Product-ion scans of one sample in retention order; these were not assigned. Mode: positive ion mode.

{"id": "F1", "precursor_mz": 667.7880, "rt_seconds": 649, "mz_array": [117.088, 175.069, 186.133, 313.191, 342.716, 352.221, 371.247, 373.255, 380.747, 389.249, 400.314, 409.265, 409.768, 429.155, 429.286, 429.790, 434.186, 438.284, 447.281, 467.310, 496.412, 524.348, 525.352, 525.856, 535.146, 552.363, 554.383, 554.865, 583.393, 612.393, 649.445, 664.281, 667.790], "intensity_array": [14, 17, 12, 20, 12, 13, 13, 15, 13, 12, 14, 16, 15, 14, 17, 12, 12, 13, 24, 15, 18, 19, 16, 14, 13, 13, 14, 15, 13, 12, 13, 13, 100]}

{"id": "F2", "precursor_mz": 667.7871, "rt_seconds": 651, "mz_array": [158.129, 158.965, 165.060, 175.129, 186.125, 190.899, 228.970, 233.174, 255.152, 289.990, 322.703, 325.225, 329.244, 351.226, 373.202, 380.246, 409.268, 409.788, 429.284, 431.188, 438.286, 447.287, 493.409, 496.819, 505.333, 506.336, 525.350, 531.167, 546.385, 574.380, 582.387, 622.460, 639.458, 667.794], "intensity_array": [23, 44, 23, 22, 32, 21, 24, 24, 24, 24, 25, 21, 21, 27, 22, 35, 37, 24, 23, 25, 26, 26, 27, 24, 33, 21, 21, 22, 26, 21, 23, 21, 28, 100]}

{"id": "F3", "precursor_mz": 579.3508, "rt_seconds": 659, "mz_array": [123.083, 148.985, 162.995, 203.065, 211.035, 212.982, 240.735, 241.049, 242.964, 271.859, 291.233, 300.200, 307.135, 315.137, 316.207, 323.109, 325.142, 327.225, 343.125, 343.222, 345.212, 353.685, 373.233, 374.242, 377.252, 392.969, 396.207, 399.133, 413.147, 427.159, 441.916, 470.118, 536.586, 577.345, 577.476, 579.351], "intensity_array": [12, 8, 9, 9, 8, 10, 9, 10, 12, 8, 8, 11, 11, 10, 13, 10, 8, 16, 10, 11, 9, 13, 11, 9, 9, 9, 10, 9, 11, 9, 10, 9, 10, 10, 13, 100]}

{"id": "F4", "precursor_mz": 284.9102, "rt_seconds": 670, "mz_array": [101.066, 106.947, 115.967, 117.961, 118.966, 128.981, 130.078, 133.972, 148.966, 149.097, 174.861, 175.082, 176.989, 192.874, 194.867, 200.877, 202.869, 210.884, 211.888, 212.882, 213.874, 213.900, 215.883, 217.883, 220.870, 221.867, 228.896, 228.928, 229.897, 230.886, 232.867, 233.898, 235.893, 238.877, 245.879, 255.202], "intensity_array": [17, 15, 33, 37, 15, 17, 15, 14, 16, 14, 14, 14, 19, 83, 28, 14, 21, 100, 16, 26, 14, 14, 13, 27, 44, 15, 50, 15, 16, 27, 17, 37, 17, 24, 15, 14]}

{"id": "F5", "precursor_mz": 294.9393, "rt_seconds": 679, "mz_array": [76.932, 91.052, 107.853, 108.054, 114.961, 115.963, 116.021, 116.973, 117.959, 118.963, 119.958, 121.958, 123.116, 127.951, 133.976, 134.978, 135.970, 143.893, 143.966, 147.096, 148.968, 149.963, 162.851, 165.070, 172.090, 173.096, 184.207, 191.042, 204.089, 213.947, 214.936, 215.080, 215.940, 229.959, 233.152, 247.974], "intensity_array": [7, 12, 7, 7, 14, 74, 9, 9, 100, 22, 11, 17, 12, 7, 20, 9, 14, 11, 9, 8, 14, 8, 11, 8, 15, 10, 8, 9, 11, 12, 7, 10, 7, 14, 8, 8]}

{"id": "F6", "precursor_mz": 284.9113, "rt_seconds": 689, "mz_array": [56.929, 69.922, 76.932, 114.970, 115.963, 116.948, 116.969, 117.960, 126.966, 130.949, 133.973, 158.970, 174.863, 184.202, 192.872, 194.868, 202.010, 202.868, 204.875, 210.884, 211.885, 212.884, 215.890, 217.881, 220.870, 222.865, 228.895, 229.903, 230.888, 231.181, 233.902, 235.898, 238.877, 244.923, 256.886, 283.098], "intensity_array": [14, 14, 14, 15, 38, 14, 25, 34, 24, 20, 23, 15, 30, 19, 80, 29, 14, 55, 18, 78, 36, 27, 100, 35, 35, 28, 72, 21, 35, 14, 30, 33, 37, 16, 20, 15]}

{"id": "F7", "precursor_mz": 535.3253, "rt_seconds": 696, "mz_array": [143.083, 146.911, 155.033, 155.086, 162.993, 177.007, 186.052, 191.972, 199.054, 231.096, 233.007, 233.076, 253.044, 254.102, 256.267, 267.069, 272.105, 274.929, 284.964, 287.122, 301.213, 302.153, 309.110, 325.207, 337.017, 353.237, 360.186, 362.094, 389.027, 395.132, 396.251, 451.154, 516.851, 532.203, 533.331, 535.324], "intensity_array": [6, 6, 7, 10, 8, 6, 8, 6, 10, 6, 7, 7, 7, 6, 6, 6, 7, 6, 6, 7, 9, 8, 7, 6, 7, 6, 7, 7, 7, 9, 7, 6, 7, 6, 7, 100]}

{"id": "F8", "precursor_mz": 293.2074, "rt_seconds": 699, "mz_array": [76.933, 78.925, 114.853, 115.964, 116.843, 116.973, 117.959, 119.956, 119.988, 126.962, 127.069, 133.974, 135.981, 150.113, 158.970, 176.146, 185.009, 207.128, 211.947, 212.956, 213.950, 217.128, 224.093, 229.957, 235.117, 237.118, 247.967, 249.999, 252.874, 254.143, 261.163], "intensity_array": [12, 7, 6, 100, 5, 6, 32, 15, 7, 5, 6, 21, 7, 8, 7, 6, 6, 7, 6, 7, 4, 6, 7, 24, 7, 4, 9, 6, 4, 8, 5]}

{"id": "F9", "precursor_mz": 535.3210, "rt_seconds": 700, "mz_array": [113.000, 116.993, 163.000, 170.055, 172.981, 184.974, 191.033, 202.055, 221.006, 228.096, 239.026, 260.091, 262.105, 267.062, 282.142, 298.109, 301.211, 329.260, 355.977, 360.847, 366.956, 400.079, 401.133, 401.249, 409.191, 419.234, 421.003, 423.037, 424.809, 440.359, 444.805, 487.331, 489.803, 508.196, 533.318, 535.323], "intensity_array": [10, 9, 11, 9, 8, 7, 7, 8, 7, 9, 8, 9, 7, 7, 8, 7, 20, 8, 8, 7, 7, 8, 13, 9, 7, 7, 7, 8, 7, 7, 8, 7, 7, 8, 10, 100]}

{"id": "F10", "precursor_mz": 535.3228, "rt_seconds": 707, "mz_array": [80.998, 105.074, 156.033, 158.967, 162.996, 164.007, 184.893, 185.063, 212.107, 213.008, 228.961, 240.054, 254.092, 255.052, 259.095, 301.205, 301.244, 302.218, 326.254, 327.225, 336.802, 340.196, 343.221, 345.223, 355.186, 355.255, 399.280, 401.137, 408.793, 411.068, 415.453, 417.210, 445.027, 491.269, 532.395, 535.322], "intensity_array": [12, 13, 11, 10, 26, 11, 9, 9, 10, 14, 10, 9, 11, 9, 10, 9, 9, 10, 9, 10, 10, 10, 15, 9, 9, 11, 11, 9, 9, 10, 9, 11, 11, 10, 13, 100]}

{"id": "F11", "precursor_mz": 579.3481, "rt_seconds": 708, "mz_array": [103.901, 139.071, 177.015, 193.011, 196.917, 211.005, 227.181, 251.012, 251.967, 277.136, 283.168, 311.165, 323.163, 327.233, 341.205, 343.225, 345.207, 345.264, 347.188, 373.029, 373.236, 374.245, 381.178, 382.044, 408.204, 411.170, 429.155, 443.159, 444.134, 465.115, 493.226, 514.539, 528.458, 564.431, 577.331, 579.349], "intensity_array": [6, 7, 10, 9, 8, 7, 7, 6, 6, 6, 7, 10, 8, 12, 7, 11, 7, 6, 6, 6, 6, 6, 8, 6, 8, 6, 6, 8, 8, 8, 8, 6, 7, 7, 9, 100]}

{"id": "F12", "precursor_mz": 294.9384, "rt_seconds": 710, "mz_array": [90.978, 97.929, 101.060, 109.114, 114.957, 115.963, 116.963, 117.959, 119.954, 120.957, 124.840, 125.960, 127.960, 128.961, 133.974, 135.971, 137.962, 140.996, 143.005, 145.099, 150.967, 154.990, 158.960, 161.968, 166.137, 174.105, 175.082, 211.947, 213.940, 223.106, 229.955, 247.971, 249.961, 254.286, 276.130, 292.279], "intensity_array": [8, 8, 9, 8, 9, 100, 9, 85, 36, 17, 9, 10, 11, 8, 18, 10, 10, 9, 8, 11, 9, 8, 9, 12, 8, 9, 9, 20, 20, 8, 8, 15, 9, 9, 8, 10]}

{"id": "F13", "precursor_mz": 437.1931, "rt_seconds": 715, "mz_array": [135.001, 167.092, 184.888, 196.134, 201.014, 203.028, 204.999, 211.040, 213.011, 225.073, 233.041, 239.051, 242.301, 255.136, 257.025, 269.031, 269.070, 274.158, 285.195, 290.057, 293.013, 299.166, 321.083, 321.136, 325.202, 327.228, 328.110, 331.178, 371.249, 380.150, 388.263, 389.368, 435.231, 435.311, 435.388, 437.192], "intensity_array": [11, 11, 9, 10, 9, 11, 10, 9, 9, 11, 9, 11, 10, 11, 10, 10, 9, 12, 9, 10, 9, 8, 9, 9, 11, 12, 12, 12, 9, 9, 8, 9, 8, 12, 8, 100]}

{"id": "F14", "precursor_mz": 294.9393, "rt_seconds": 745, "mz_array": [65.020, 68.068, 78.925, 90.974, 97.954, 98.964, 115.964, 116.964, 117.960, 118.956, 119.957, 130.832, 133.972, 135.968, 143.978, 147.101, 149.945, 158.964, 183.086, 194.096, 211.947, 213.110, 213.941, 225.166, 229.103, 229.959, 231.945, 237.143, 247.972, 248.966, 254.284, 255.145, 256.968, 265.972, 293.187, 293.218], "intensity_array": [6, 6, 6, 7, 7, 8, 100, 7, 97, 9, 17, 8, 14, 16, 6, 7, 5, 8, 8, 6, 7, 8, 5, 6, 5, 13, 8, 8, 7, 6, 11, 8, 5, 6, 6, 5]}

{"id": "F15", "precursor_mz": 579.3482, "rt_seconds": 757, "mz_array": [46.029, 90.976, 134.994, 146.918, 189.835, 214.081, 216.058, 222.012, 227.067, 227.088, 232.143, 236.996, 245.095, 252.877, 255.060, 273.090, 273.997, 323.128, 327.228, 328.229, 343.222, 344.224, 365.165, 373.242, 411.168, 432.246, 447.198, 453.213, 471.719, 494.240, 513.226, 534.186, 540.255, 556.056, 577.423, 579.350], "intensity_array": [10, 21, 8, 9, 9, 8, 10, 8, 8, 10, 9, 11, 11, 10, 14, 7, 8, 10, 16, 8, 13, 10, 8, 8, 9, 7, 7, 7, 8, 9, 10, 8, 8, 7, 8, 100]}

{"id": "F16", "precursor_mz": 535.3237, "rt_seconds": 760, "mz_array": [96.018, 148.995, 149.999, 158.959, 159.015, 163.006, 169.022, 184.891, 190.990, 193.877, 230.991, 243.144, 263.059, 271.119, 295.063, 299.185, 301.209, 308.940, 315.205, 321.811, 331.177, 339.161, 353.234, 356.815, 359.158, 365.230, 369.204, 372.028, 397.230, 411.493, 423.034, 428.276, 430.013, 464.533, 532.149, 535.325], "intensity_array": [10, 6, 6, 6, 10, 7, 8, 6, 7, 6, 9, 9, 7, 7, 6, 6, 19, 6, 6, 8, 8, 7, 7, 8, 6, 6, 9, 6, 8, 8, 7, 6, 6, 7, 6, 100]}

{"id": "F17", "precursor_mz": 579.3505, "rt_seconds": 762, "mz_array": [93.068, 136.087, 157.048, 175.029, 184.067, 187.105, 205.104, 226.044, 255.060, 279.005, 279.082, 299.271, 303.145, 305.114, 307.121, 327.224, 328.236, 329.044, 330.979, 331.124, 337.105, 342.963, 343.222, 373.238, 397.130, 417.040, 421.236, 427.157, 436.837, 444.147, 445.048, 452.984, 474.149, 489.372, 553.326, 579.346], "intensity_array": [9, 8, 9, 9, 7, 11, 13, 10, 9, 7, 7, 8, 8, 10, 10, 10, 11, 7, 9, 8, 7, 8, 16, 8, 8, 7, 7, 9, 8, 8, 7, 7, 8, 8, 9, 100]}

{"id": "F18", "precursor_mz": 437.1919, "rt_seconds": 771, "mz_array": [110.068, 116.987, 139.034, 142.852, 162.999, 184.986, 185.010, 189.008, 220.203, 242.289, 255.044, 257.080, 269.097, 273.103, 280.888, 291.108, 295.087, 298.340, 301.048, 302.132, 303.113, 310.829, 311.152, 319.191, 325.214, 327.234, 349.195, 351.193, 353.162, 354.232, 366.336, 367.220, 435.152, 435.320, 435.368, 437.190], "intensity_array": [9, 18, 11, 9, 22, 11, 10, 12, 13, 12, 11, 9, 10, 10, 10, 11, 9, 11, 10, 9, 9, 11, 10, 10, 9, 16, 12, 11, 9, 10, 9, 10, 14, 18, 11, 100]}

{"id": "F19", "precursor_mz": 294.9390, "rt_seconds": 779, "mz_array": [74.934, 90.984, 95.044, 97.952, 100.948, 114.957, 115.964, 116.972, 117.960, 119.958, 120.955, 128.963, 129.944, 133.927, 133.974, 135.969, 137.964, 155.054, 158.967, 158.997, 168.005, 179.087, 183.880, 192.159, 200.868, 203.975, 223.129, 229.105, 229.960, 231.953, 247.973, 249.968, 254.174, 254.284, 293.173, 293.202], "intensity_array": [11, 12, 12, 14, 7, 10, 79, 12, 100, 20, 9, 8, 11, 8, 14, 9, 7, 9, 17, 8, 11, 7, 7, 11, 8, 10, 9, 11, 24, 8, 14, 9, 8, 20, 8, 9]}

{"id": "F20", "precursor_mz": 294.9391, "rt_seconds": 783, "mz_array": [74.891, 101.024, 115.965, 116.968, 117.960, 119.955, 120.957, 129.949, 133.973, 134.987, 135.972, 148.120, 158.964, 159.035, 165.162, 178.973, 183.097, 185.212, 185.979, 186.967, 191.080, 192.098, 211.110, 211.949, 213.943, 219.119, 229.961, 231.111, 231.952, 236.247, 247.967, 249.974, 253.966, 254.149, 279.138, 280.146], "intensity_array": [14, 14, 100, 11, 47, 25, 11, 6, 16, 5, 9, 7, 16, 10, 7, 6, 8, 10, 12, 6, 8, 9, 5, 11, 10, 5, 7, 9, 14, 9, 16, 9, 8, 9, 10, 7]}

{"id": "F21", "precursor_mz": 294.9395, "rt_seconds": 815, "mz_array": [78.931, 90.978, 97.952, 108.124, 114.955, 115.963, 116.970, 117.960, 125.958, 126.964, 129.067, 129.945, 135.971, 137.100, 141.055, 149.099, 151.119, 156.993, 158.963, 160.961, 165.088, 183.119, 185.963, 192.090, 200.994, 211.947, 213.941, 222.184, 229.957, 231.952, 235.163, 241.124, 247.960, 248.113, 293.143, 293.242], "intensity_array": [9, 14, 11, 12, 17, 79, 15, 100, 12, 12, 10, 18, 22, 13, 10, 11, 10, 10, 18, 10, 10, 10, 17, 11, 9, 9, 16, 10, 34, 32, 11, 9, 16, 10, 9, 10]}

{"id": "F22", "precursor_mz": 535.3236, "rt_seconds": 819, "mz_array": [90.973, 115.966, 155.029, 158.959, 159.966, 170.011, 189.167, 206.833, 206.988, 209.015, 217.090, 233.080, 249.141, 255.091, 282.958, 287.119, 297.053, 301.141, 321.016, 327.819, 352.983, 354.988, 379.208, 385.081, 385.124, 401.154, 401.262, 417.267, 425.219, 429.971, 449.213, 477.844, 490.208, 504.542, 520.559, 535.324], "intensity_array": [13, 9, 16, 10, 11, 11, 9, 11, 10, 13, 9, 9, 13, 10, 11, 11, 9, 10, 11, 9, 9, 10, 9, 10, 9, 9, 10, 10, 12, 11, 9, 10, 9, 12, 9, 100]}

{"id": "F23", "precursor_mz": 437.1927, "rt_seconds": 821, "mz_array": [81.116, 100.131, 118.976, 135.059, 142.060, 155.066, 157.961, 158.970, 160.002, 161.017, 162.996, 168.895, 174.990, 175.008, 184.904, 201.062, 219.063, 225.076, 229.079, 232.115, 235.020, 253.114, 255.053, 295.110, 296.078, 299.123, 301.200, 302.035, 313.160, 325.209, 336.222, 369.233, 394.165, 435.189, 435.327, 437.196], "intensity_array": [11, 12, 11, 12, 12, 15, 11, 11, 13, 12, 13, 12, 11, 12, 11, 13, 11, 12, 15, 12, 15, 11, 23, 11, 11, 11, 13, 15, 12, 13, 15, 12, 14, 13, 18, 100]}

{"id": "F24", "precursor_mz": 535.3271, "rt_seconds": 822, "mz_array": [85.999, 90.977, 109.029, 155.029, 158.967, 205.082, 216.054, 226.181, 226.977, 231.093, 239.053, 254.917, 270.933, 300.125, 301.215, 302.223, 306.151, 315.185, 317.216, 343.225, 364.072, 366.968, 369.207, 371.219, 372.208, 385.803, 397.194, 399.247, 409.181, 415.114, 420.001, 423.843, 427.469, 437.149, 452.038, 535.326], "intensity_array": [17, 10, 10, 8, 9, 10, 10, 11, 8, 9, 16, 8, 9, 8, 23, 10, 9, 9, 8, 10, 9, 9, 9, 10, 9, 12, 9, 8, 8, 9, 12, 12, 9, 10, 8, 100]}

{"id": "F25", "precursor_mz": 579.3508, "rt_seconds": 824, "mz_array": [90.978, 137.055, 178.990, 184.064, 184.884, 191.009, 199.001, 200.082, 221.074, 245.004, 245.113, 251.009, 281.055, 309.030, 311.130, 315.197, 327.225, 328.231, 352.005, 352.128, 362.212, 374.997, 392.033, 401.265, 421.183, 423.133, 430.165, 443.137, 445.015, 445.304, 459.089, 501.229, 531.378, 533.428, 577.349, 579.350], "intensity_array": [14, 10, 9, 9, 8, 8, 9, 11, 9, 10, 11, 9, 10, 10, 8, 7, 13, 9, 9, 8, 10, 8, 7, 8, 11, 11, 8, 10, 15, 10, 8, 8, 8, 12, 12, 100]}

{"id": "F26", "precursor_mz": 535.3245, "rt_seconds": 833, "mz_array": [144.982, 155.027, 158.960, 160.112, 161.017, 163.001, 172.036, 183.068, 187.007, 189.027, 206.005, 232.982, 233.082, 259.021, 301.113, 301.214, 314.210, 325.784, 327.236, 333.102, 339.156, 349.109, 367.234, 374.235, 395.429, 401.142, 406.266, 415.113, 422.943, 423.213, 449.172, 489.337, 491.313, 516.155, 532.042, 535.324], "intensity_array": [15, 15, 27, 13, 12, 16, 13, 12, 11, 12, 11, 12, 15, 14, 11, 10, 17, 12, 15, 13, 10, 14, 11, 10, 11, 14, 10, 10, 13, 16, 11, 14, 11, 10, 10, 100]}

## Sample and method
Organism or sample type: Mus musculus
MS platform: maXis
Material: feces
Method: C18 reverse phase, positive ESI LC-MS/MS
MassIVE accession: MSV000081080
